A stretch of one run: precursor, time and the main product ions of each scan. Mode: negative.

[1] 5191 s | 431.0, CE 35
168.9[1000]; 281.1[994]; 412.7[330]; 231.1[134]; 413.5[116]; 282.3[87]; 386.2[61]; 240.4[59]; 304.5[58]; 341.4[53]; 387.0[48]; 414.2[48]; 345.4[46]; 397.1[45].

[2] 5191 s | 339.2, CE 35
321.3[1000]; 183.0[291]; 323.3[238]; 295.2[56]; 170.1[46]; 271.2[31].

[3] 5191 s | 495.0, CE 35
431.0[1000]; 477.2[68].

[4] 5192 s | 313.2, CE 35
295.3[1000]; 269.3[421]; 197.3[362]; 253.3[228]; 267.2[228]; 251.3[184]; 199.3[173]; 249.1[133]; 183.1[131]; 294.5[95]; 293.1[66]; 297.3[61]; 241.3[58]; 265.0[53].

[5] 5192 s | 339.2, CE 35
321.3[1000]; 183.1[443]; 323.3[239]; 184.1[85]; 295.1[73]; 197.1[71]; 311.2[56]; 170.1[50]; 271.3[42]; 339.3[40].

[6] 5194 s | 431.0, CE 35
281.1[1000]; 168.9[799]; 413.0[311]; 231.0[221]; 339.5[110]; 331.2[103]; 431.0[100]; 370.7[78]; 387.2[69]; 384.3[58]; 395.1[56]; 170.0[45]; 386.1[43]; 399.3[36].

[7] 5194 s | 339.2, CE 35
321.3[1000]; 183.0[426]; 323.3[354]; 184.0[64]; 295.3[64]; 169.9[36]; 197.0[34].

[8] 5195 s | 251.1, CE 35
251.3[1000]; 207.1[675]; 183.2[662]; 233.0[592]; 209.2[435]; 195.2[284]; 235.3[272]; 197.3[266]; 177.1[164]; 223.3[136]; 181.1[116]; 82.8[114]; 124.9[92]; 214.7[90].

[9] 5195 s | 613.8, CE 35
596.3[1000]; 595.5[542]; 569.1[352]; 589.0[329]; 533.9[280]; 239.1[267]; 570.4[245]; 236.9[240]; 506.4[238]; 599.4[235]; 551.4[228]; 317.0[204]; 393.5[195]; 313.4[195].

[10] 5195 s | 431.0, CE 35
168.9[1000]; 281.1[725]; 414.1[646]; 413.1[509]; 415.2[496]; 282.3[285]; 370.2[276]; 231.2[229]; 431.1[209]; 417.3[185]; 389.4[177]; 385.6[171]; 324.2[164]; 248.9[155].

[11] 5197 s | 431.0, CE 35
281.1[1000]; 169.0[912]; 413.2[225]; 386.6[169]; 231.0[124]; 415.2[109]; 412.3[88]; 384.8[87]; 282.1[76]; 341.3[67]; 323.2[57]; 430.8[54]; 342.5[53]; 411.0[50].

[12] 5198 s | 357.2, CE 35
339.5[1000]; 341.4[624]; 284.8[259]; 241.3[218]; 215.1[183]; 201.2[152]; 213.1[81]; 297.2[51].

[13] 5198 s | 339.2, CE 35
321.2[1000]; 183.0[412]; 323.3[234]; 197.1[62]; 295.0[42]; 339.4[39].

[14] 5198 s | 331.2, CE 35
313.4[1000]; 251.3[182]; 287.2[144]; 285.3[85]; 312.7[72]; 299.4[69]; 295.1[44]; 274.8[40]; 293.2[34]; 302.6[33]; 296.0[31]; 169.2[30]; 316.2[30].

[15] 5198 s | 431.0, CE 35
169.0[1000]; 281.0[588]; 386.2[526]; 413.5[495]; 282.1[311]; 395.3[212]; 431.1[212]; 344.5[93]; 411.2[89]; 230.3[88]; 415.5[87]; 328.8[83]; 241.4[78]; 217.2[77].

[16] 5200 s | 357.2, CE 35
339.3[1000]; 341.3[184]; 323.4[112]; 215.2[61]; 201.0[48]; 285.2[40]; 311.1[38]; 185.0[34]; 299.2[31]; 187.0[31].

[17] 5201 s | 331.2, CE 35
313.3[1000]; 251.3[109]; 285.1[100]; 315.1[99]; 269.2[69]; 257.0[60]; 267.2[40]; 295.4[36]; 253.4[34].

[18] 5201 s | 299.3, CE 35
281.1[1000]; 253.1[486]; 255.2[486]; 263.9[333]; 283.1[301]; 237.2[273]; 262.9[260]; 282.0[235]; 261.8[216]; 239.2[199]; 271.1[99]; 227.3[92]; 225.1[92]; 183.8[78].

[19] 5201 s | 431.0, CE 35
169.0[1000]; 413.4[574]; 281.0[535]; 387.7[244]; 431.1[211]; 282.1[166]; 231.0[142]; 395.1[126]; 176.6[104]; 218.9[101]; 213.2[98]; 414.3[94]; 385.2[82]; 317.8[79].

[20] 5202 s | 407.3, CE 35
389.4[1000]; 310.9[41].

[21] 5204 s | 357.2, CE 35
339.3[1000]; 323.4[122]; 341.3[96]; 271.2[69]; 313.3[66]; 299.3[49]; 257.3[45]; 285.1[36]; 199.1[32].

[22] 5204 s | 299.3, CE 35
281.3[1000]; 255.1[340]; 253.4[328]; 283.3[223]; 263.2[202]; 237.3[166]; 262.0[148]; 282.3[79]; 219.0[71]; 94.7[70]; 239.5[62]; 267.1[52]; 185.1[51]; 199.2[49].

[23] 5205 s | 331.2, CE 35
313.3[1000]; 251.2[89]; 285.3[79]; 295.3[75]; 235.2[65]; 303.1[49]; 291.2[49]; 213.4[32].

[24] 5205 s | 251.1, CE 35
209.3[1000]; 233.1[565]; 223.1[319]; 251.0[311]; 195.1[246]; 207.2[196]; 153.0[142]; 214.9[123]; 183.2[118]; 221.7[110]; 197.2[99]; 94.1[99]; 205.1[97]; 179.0[88].

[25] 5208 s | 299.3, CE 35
281.3[1000]; 255.4[342]; 253.2[304]; 263.9[261]; 262.9[124]; 283.2[115]; 239.2[92]; 262.1[72]; 293.0[67]; 280.3[59]; 225.0[59]; 271.2[53]; 177.0[48]; 237.3[41].

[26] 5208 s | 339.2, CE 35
321.3[1000]; 183.0[421]; 323.3[378]; 184.0[99]; 197.1[51]; 319.5[45]; 322.4[38]; 339.3[36].

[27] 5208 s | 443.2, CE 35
425.4[1000]; 353.3[699]; 387.5[675]; 407.3[216]; 383.5[201]; 375.0[161]; 399.7[145]; 150.9[130]; 389.4[127]; 229.3[123]; 376.3[116]; 293.0[114]; 335.4[109]; 424.4[97].

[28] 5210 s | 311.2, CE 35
183.0[1000]; 293.2[577]; 311.2[192]; 249.3[191]; 184.0[187]; 267.2[86]; 197.1[79]; 247.2[57]; 266.4[57]; 212.2[56]; 243.1[55]; 211.1[52]; 239.3[42].

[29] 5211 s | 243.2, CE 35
225.1[1000]; 197.2[704]; 199.0[593]; 225.8[211]; 227.1[204]; 181.2[194]; 125.0[160]; 207.1[121]; 215.0[102]; 202.0[89]; 127.3[76]; 183.2[65]; 171.0[59]; 185.0[44].

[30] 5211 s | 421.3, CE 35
403.4[1000]; 339.2[775]; 357.3[628]; 375.1[620]; 377.2[618]; 343.5[247]; 215.2[245]; 325.1[241]; 402.7[207]; 170.8[205]; 393.1[175]; 222.8[146]; 196.9[136]; 315.0[133].

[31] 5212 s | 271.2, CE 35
253.3[1000]; 227.1[391]; 225.2[262]; 235.2[182]; 255.1[180]; 199.1[105]; 213.1[75]; 191.2[55]; 209.1[53]; 197.0[42]; 241.0[36]; 223.9[34]; 92.9[33]; 243.2[33].

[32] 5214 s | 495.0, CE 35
431.0[1000].

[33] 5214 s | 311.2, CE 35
183.0[1000]; 293.1[646]; 249.3[294]; 184.0[224]; 311.3[146]; 197.0[119]; 267.2[118]; 243.2[68]; 170.2[66]; 197.9[64]; 239.4[56]; 247.2[52]; 225.0[46]; 211.4[35].

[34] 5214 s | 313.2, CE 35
295.2[1000]; 251.2[420]; 253.3[371]; 197.2[312]; 269.1[235]; 267.3[218]; 184.9[133]; 199.1[109]; 285.5[54]; 313.3[53]; 297.0[49]; 183.3[45]; 184.1[42]; 235.2[39].

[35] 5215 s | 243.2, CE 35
225.2[1000]; 226.0[522]; 197.3[462]; 199.1[247]; 227.3[195]; 211.1[179]; 183.3[146]; 181.1[141]; 179.0[104]; 215.2[86]; 185.2[80]; 174.9[79]; 75.0[76]; 132.9[76].

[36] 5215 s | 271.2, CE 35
253.1[1000]; 225.3[460]; 227.1[296]; 255.1[215]; 235.3[179]; 229.2[177]; 211.1[134]; 251.2[78]; 128.9[64]; 213.3[51]; 209.2[37]; 215.2[36].

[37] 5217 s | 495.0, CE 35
431.1[1000].

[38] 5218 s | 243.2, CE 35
225.1[1000]; 197.2[579]; 199.2[533]; 227.1[483]; 225.9[393]; 181.1[159]; 183.2[154]; 202.9[68]; 228.1[59]; 206.9[53]; 201.1[50]; 160.1[46]; 210.9[43]; 110.8[35].

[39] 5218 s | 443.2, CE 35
387.4[1000]; 397.2[988]; 353.3[746]; 425.3[634]; 407.2[383]; 337.3[382]; 388.4[340]; 424.7[329]; 375.9[313]; 179.1[270]; 221.3[259]; 399.1[257]; 389.6[221]; 426.0[207].

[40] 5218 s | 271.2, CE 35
253.2[1000]; 225.3[604]; 227.1[588]; 209.2[155]; 255.3[136]; 213.2[134]; 251.2[123]; 211.2[122]; 229.2[111]; 199.0[107]; 239.1[97]; 177.1[86]; 86.7[75]; 201.0[72].

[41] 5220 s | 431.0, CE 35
281.0[1000]; 168.9[840]; 230.9[182]; 413.1[66]; 412.4[60]; 282.0[41]; 413.7[34]; 219.2[33]; 431.2[30].

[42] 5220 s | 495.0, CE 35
431.0[1000].

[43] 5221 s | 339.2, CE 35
321.2[1000]; 183.0[623]; 323.3[307]; 295.1[106]; 183.9[83]; 267.1[49]; 322.1[43]; 311.0[39]; 169.9[36]; 197.0[35]; 240.0[34]; 253.1[33].

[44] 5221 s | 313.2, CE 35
295.1[1000]; 253.3[223]; 197.2[220]; 269.3[170]; 199.2[143]; 185.0[135]; 267.3[106]; 251.3[96]; 213.1[67]; 296.1[46]; 268.5[43]; 313.2[35]; 297.1[34].

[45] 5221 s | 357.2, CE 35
341.3[1000]; 343.2[54].

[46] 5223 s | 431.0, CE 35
281.1[1000]; 168.9[987]; 231.1[166]; 413.3[101]; 431.2[75]; 412.3[54]; 219.1[41]; 331.2[38]; 312.0[35]; 389.4[33].

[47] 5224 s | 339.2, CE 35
321.2[1000]; 183.0[456]; 323.4[359]; 295.4[69]; 322.0[60]; 239.2[58]; 339.4[44].

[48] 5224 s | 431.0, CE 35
168.9[1000]; 281.1[667]; 282.1[473]; 413.3[458]; 431.1[396]; 414.1[290]; 364.1[219]; 341.4[166]; 170.1[154]; 235.1[139]; 205.0[99]; 385.0[91]; 220.7[88]; 360.3[74].

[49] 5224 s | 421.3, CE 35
403.1[1000]; 357.3[504]; 375.0[315]; 325.4[314]; 339.4[278]; 403.9[214]; 377.4[196]; 389.4[117]; 393.9[114]; 333.5[107]; 385.0[73]; 319.4[72]; 401.3[66]; 171.3[55].

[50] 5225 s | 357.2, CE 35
341.3[1000]; 343.3[79]; 340.2[33].

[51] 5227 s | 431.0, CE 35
281.0[1000]; 169.0[610]; 231.0[115]; 431.1[112]; 413.3[53]; 282.1[50]; 219.1[48]; 339.1[46].

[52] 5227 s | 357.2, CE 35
339.3[1000]; 323.3[94]; 341.3[83]; 257.3[52]; 299.2[47]; 285.2[38]; 313.3[38]; 271.4[35]; 297.3[34].

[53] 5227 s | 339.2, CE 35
321.3[1000]; 323.2[451]; 183.0[363]; 184.0[105]; 295.3[77]; 245.3[47]; 275.2[41]; 271.3[34].

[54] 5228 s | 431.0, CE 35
281.1[1000]; 169.0[555]; 413.3[327]; 414.1[297]; 431.2[223]; 387.3[140]; 385.4[134]; 231.1[134]; 219.0[86]; 404.5[82]; 170.0[81]; 375.8[74]; 232.2[67]; 282.0[67].

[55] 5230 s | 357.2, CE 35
339.3[1000]; 341.3[223]; 323.3[128]; 285.2[70]; 315.3[45]; 185.3[42]; 187.1[38]; 257.3[38]; 313.0[32]; 311.2[32].

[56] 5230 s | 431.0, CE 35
169.0[1000]; 281.0[610]; 413.2[444]; 431.0[441]; 414.3[306]; 230.9[194]; 169.9[142]; 231.9[107]; 395.2[91]; 416.3[80]; 389.2[72]; 282.2[64]; 399.4[49]; 385.3[48].

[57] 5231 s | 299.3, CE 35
281.2[1000]; 283.1[316]; 253.3[287]; 263.7[275]; 255.1[274]; 261.9[103]; 239.2[97]; 262.7[71]; 256.2[58]; 237.1[57]; 272.2[53]; 185.2[42]; 257.2[41]; 215.4[36].

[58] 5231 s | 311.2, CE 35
183.0[1000]; 293.2[567]; 249.2[203]; 197.0[148]; 311.3[143]; 184.0[117]; 267.2[116]; 247.2[102]; 198.1[60]; 239.2[55]; 243.2[55]; 265.2[41]; 226.0[35]; 295.3[34].

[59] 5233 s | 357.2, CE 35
339.2[1000]; 341.3[177]; 299.3[49]; 285.4[48]; 297.4[45]; 315.3[42]; 311.1[41]; 323.2[39]; 271.1[38]; 313.1[37]; 215.3[33].

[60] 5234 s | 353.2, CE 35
335.3[1000]; 337.3[228]; 259.3[125]; 309.3[62]; 257.3[45]; 277.3[44]; 336.4[34].

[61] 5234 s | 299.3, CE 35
281.3[1000]; 255.2[277]; 253.4[188]; 263.2[165]; 283.1[134]; 237.3[114]; 261.9[109]; 239.4[93]; 185.1[93]; 282.4[88]; 271.2[77]; 256.2[64]; 184.0[53]; 199.0[51].

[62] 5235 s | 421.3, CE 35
403.3[1000]; 357.3[712]; 378.3[372]; 377.5[310]; 375.2[206]; 402.5[199]; 389.7[198]; 325.2[196]; 339.3[188]; 201.4[173]; 405.2[168]; 321.4[157]; 385.2[156]; 341.2[138].

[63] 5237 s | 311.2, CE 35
183.1[1000]; 293.2[433]; 249.2[213]; 311.1[175]; 184.1[138]; 243.2[106]; 267.2[83]; 197.0[61]; 247.3[52]; 239.1[49]; 169.9[47]; 294.1[38]; 225.9[35].

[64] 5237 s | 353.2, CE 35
335.3[1000]; 259.3[123]; 337.2[64]; 309.5[49]; 325.2[39]; 317.4[38]; 183.1[37]; 311.3[37]; 241.3[36].

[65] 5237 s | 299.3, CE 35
281.2[1000]; 255.3[637]; 253.4[475]; 237.3[366]; 283.0[281]; 261.9[274]; 262.9[235]; 111.0[130]; 256.1[128]; 267.1[105]; 185.0[94]; 143.0[80]; 126.9[66]; 239.2[66].

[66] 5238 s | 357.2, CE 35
341.4[1000]; 343.3[63]; 340.7[62]; 313.0[37].

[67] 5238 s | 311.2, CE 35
183.1[1000]; 293.2[424]; 249.3[275]; 184.1[191]; 311.2[174]; 197.1[112]; 267.3[85]; 243.2[73]; 247.3[60]; 239.1[50]; 226.0[49]; 198.0[45]; 170.0[41]; 253.1[37].

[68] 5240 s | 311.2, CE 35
182.9[1000]; 293.2[459]; 249.2[211]; 311.2[205]; 184.0[156]; 243.3[133]; 197.2[99]; 197.9[88]; 247.2[56]; 267.2[47]; 169.9[36]; 295.0[35]; 268.1[35]; 283.4[31].

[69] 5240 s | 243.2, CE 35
225.0[1000]; 197.3[558]; 181.2[316]; 227.2[288]; 226.1[195]; 199.2[191]; 183.0[173]; 207.0[143]; 211.2[84]; 170.9[74]; 156.8[62]; 228.2[60]; 175.1[56]; 199.9[50].

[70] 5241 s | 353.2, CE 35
335.2[1000]; 337.3[260]; 259.2[117]; 336.2[39].

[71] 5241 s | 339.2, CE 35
321.3[1000]; 183.0[436]; 323.3[248]; 184.1[109]; 197.1[52]; 295.2[44]; 339.3[36]; 170.0[33].

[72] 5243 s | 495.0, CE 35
431.0[1000]; 477.2[41].

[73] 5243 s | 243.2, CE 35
225.1[1000]; 197.2[420]; 199.1[316]; 226.0[276]; 181.2[211]; 227.2[190]; 223.3[73]; 183.0[61]; 207.1[48]; 90.9[47]; 154.8[43]; 92.7[37]; 182.2[36]; 97.1[34].

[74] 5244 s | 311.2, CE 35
183.0[1000]; 293.2[508]; 249.2[332]; 311.2[316]; 184.0[271]; 267.3[123]; 197.0[100]; 170.0[79]; 211.9[72]; 243.1[69]; 198.0[54]; 226.0[53]; 253.2[53]; 247.2[52].

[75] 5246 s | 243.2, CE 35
225.1[1000]; 197.2[381]; 225.9[246]; 182.9[146]; 227.6[89]; 199.2[74]; 167.4[63]; 207.2[62]; 127.1[56]; 202.8[55]; 181.2[52]; 129.1[48]; 223.1[41]; 185.3[40].

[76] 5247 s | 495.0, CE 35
431.1[1000]; 477.4[37].

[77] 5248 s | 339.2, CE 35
321.3[1000]; 183.0[461]; 323.3[317]; 184.0[65]; 169.8[64]; 339.3[61]; 197.2[50]; 322.1[32].

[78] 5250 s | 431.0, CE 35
281.1[1000]; 168.9[800]; 413.4[234]; 341.3[128]; 386.3[117]; 339.5[112]; 340.4[86]; 317.3[64]; 411.2[61]; 358.1[59]; 342.5[57]; 231.2[57]; 278.4[53]; 169.9[49].

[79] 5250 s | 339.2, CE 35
321.3[1000]; 182.9[465]; 323.3[292]; 339.2[69]; 184.0[65]; 295.2[65]; 322.3[52]; 170.1[46]; 271.2[43].

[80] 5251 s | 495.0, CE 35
431.1[1000]; 477.4[71]; 476.4[46].

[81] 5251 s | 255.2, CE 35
237.2[1000]; 211.2[819]; 239.1[164]; 183.2[79]; 209.3[79]; 197.1[59]; 227.2[57]; 212.2[43]; 195.2[40]; 96.9[39]; 193.2[37]; 169.0[34].

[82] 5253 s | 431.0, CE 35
169.0[1000]; 281.0[787]; 412.7[387]; 230.8[94]; 431.0[76]; 402.5[73]; 386.4[73]; 373.6[60]; 369.4[60]; 387.2[58]; 219.1[53]; 415.3[36]; 340.6[33]; 311.4[32].

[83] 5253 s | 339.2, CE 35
321.2[1000]; 183.0[278]; 323.3[249]; 295.1[92]; 184.0[73]; 322.0[66]; 197.1[59]; 275.1[56]; 271.3[50]; 303.3[49]; 339.4[35].

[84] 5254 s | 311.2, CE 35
183.0[1000]; 293.2[448]; 249.3[242]; 184.0[172]; 243.3[161]; 311.3[131]; 267.3[112]; 196.9[66]; 198.0[59]; 227.3[33]; 254.2[32]; 295.2[30]; 247.2[30].

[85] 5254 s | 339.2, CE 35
321.3[1000]; 183.0[504]; 323.3[388]; 295.1[89]; 197.1[83]; 184.1[67]; 170.2[44]; 339.2[44]; 245.3[40].

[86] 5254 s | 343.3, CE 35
325.2[1000]; 299.3[142]; 311.4[80]; 327.2[53]; 297.2[42].

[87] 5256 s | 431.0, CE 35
168.9[1000]; 281.1[914]; 413.2[385]; 395.4[175]; 416.2[145]; 384.9[128]; 412.4[121]; 339.7[109]; 394.6[107]; 328.3[100]; 340.6[88]; 341.7[87]; 386.8[75]; 297.1[74].

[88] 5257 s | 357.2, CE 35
339.3[1000]; 341.4[261]; 285.3[85]; 323.2[63]; 185.2[48]; 243.1[41]; 271.2[37]; 313.2[36].

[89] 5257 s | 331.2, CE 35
313.3[1000]; 295.2[80]; 269.3[78]; 109.0[65]; 251.4[59]; 285.2[54]; 172.9[53]; 253.3[38]; 287.2[36]; 197.2[30].

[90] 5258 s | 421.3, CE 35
403.3[1000]; 339.4[833]; 375.0[716]; 357.3[710]; 402.6[468]; 325.3[453]; 389.4[315]; 248.1[292]; 379.1[240]; 171.1[231]; 381.3[216]; 321.1[201]; 332.9[177]; 213.2[177].

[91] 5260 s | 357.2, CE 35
339.3[1000]; 341.3[128]; 323.5[82]; 285.3[55]; 299.3[51]; 271.2[47]; 257.3[42]; 187.1[41]; 243.2[39]; 297.3[32].

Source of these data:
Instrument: LTQ-FT (Thermo Fisher Scientific)
Sample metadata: blank injection
Data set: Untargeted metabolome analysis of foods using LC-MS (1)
